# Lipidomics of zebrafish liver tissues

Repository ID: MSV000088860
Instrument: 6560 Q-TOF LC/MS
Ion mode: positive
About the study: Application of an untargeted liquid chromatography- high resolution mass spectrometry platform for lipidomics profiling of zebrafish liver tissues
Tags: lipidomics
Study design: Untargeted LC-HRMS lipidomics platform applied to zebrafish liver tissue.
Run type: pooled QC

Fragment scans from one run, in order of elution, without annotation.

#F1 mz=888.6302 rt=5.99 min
| m/z | rel. int. |
|---|---|
| 184.072 | 269 |
| 281.043 | 44 |
| 288.239 | 259 |
| 307.267 | 132 |
| 355.071 | 139 |
| 357.296 | 68 |
| 429.088 | 283 |
| 629.551 | 999 |
| 830.573 | 637 |
| 831.573 | 273 |

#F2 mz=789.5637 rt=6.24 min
| m/z | rel. int. |
|---|---|
| 62.061 | 151 |
| 81.068 | 33 |
| 121.100 | 59 |
| 171.116 | 47 |
| 184.072 | 480 |
| 187.148 | 51 |
| 265.251 | 118 |
| 339.283 | 41 |
| 365.305 | 68 |
| 649.520 | 999 |
| 729.487 | 41 |

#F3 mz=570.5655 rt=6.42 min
| m/z | rel. int. |
|---|---|
| 89.058 | 392 |
| 554.436 | 189 |
| 570.560 | 999 |

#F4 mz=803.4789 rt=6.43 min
| m/z | rel. int. |
|---|---|
| 116.856 | 71 |
| 237.079 | 374 |
| 663.533 | 999 |
| 697.062 | 289 |

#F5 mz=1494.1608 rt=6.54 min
| m/z | rel. int. |
|---|---|
| 184.072 | 999 |
| 734.569 | 290 |
| 760.587 | 282 |
| 761.591 | 63 |

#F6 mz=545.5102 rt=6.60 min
| m/z | rel. int. |
|---|---|
| 252.265 | 77 |
| 264.269 | 999 |
| 528.508 | 194 |

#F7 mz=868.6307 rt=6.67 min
| m/z | rel. int. |
|---|---|
| 355.067 | 264 |
| 686.553 | 398 |
| 770.581 | 180 |
| 809.549 | 547 |
| 810.592 | 999 |
| 825.552 | 288 |

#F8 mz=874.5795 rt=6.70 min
| m/z | rel. int. |
|---|---|
| 86.095 | 43 |
| 147.064 | 37 |
| 162.951 | 48 |
| 184.074 | 168 |
| 223.971 | 16 |
| 311.279 | 73 |
| 355.067 | 44 |
| 363.211 | 39 |
| 487.284 | 32 |
| 513.389 | 47 |
| 534.971 | 41 |
| 815.498 | 324 |
| 816.503 | 105 |
| 857.666 | 80 |
| 874.572 | 999 |

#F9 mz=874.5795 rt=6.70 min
| m/z | rel. int. |
|---|---|
| 184.073 | 104 |
| 356.068 | 32 |
| 815.496 | 83 |
| 838.530 | 18 |
| 874.571 | 999 |

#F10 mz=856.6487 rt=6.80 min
| m/z | rel. int. |
|---|---|
| 161.131 | 207 |
| 184.071 | 436 |
| 415.036 | 128 |
| 798.641 | 140 |
| 856.645 | 999 |

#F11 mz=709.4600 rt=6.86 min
| m/z | rel. int. |
|---|---|
| 87.042 | 136 |
| 105.000 | 45 |
| 143.106 | 138 |
| 203.051 | 79 |
| 327.080 | 58 |
| 365.296 | 39 |
| 469.237 | 161 |
| 496.261 | 48 |
| 523.257 | 333 |
| 627.533 | 32 |
| 682.449 | 170 |
| 709.455 | 999 |

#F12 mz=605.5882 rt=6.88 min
| m/z | rel. int. |
|---|---|
| 71.048 | 145 |
| 71.084 | 157 |
| 112.119 | 214 |
| 121.100 | 116 |
| 175.147 | 156 |
| 225.220 | 187 |
| 243.228 | 64 |
| 244.232 | 140 |
| 299.259 | 936 |
| 346.332 | 999 |
| 347.341 | 431 |
| 517.424 | 40 |
| 570.547 | 778 |
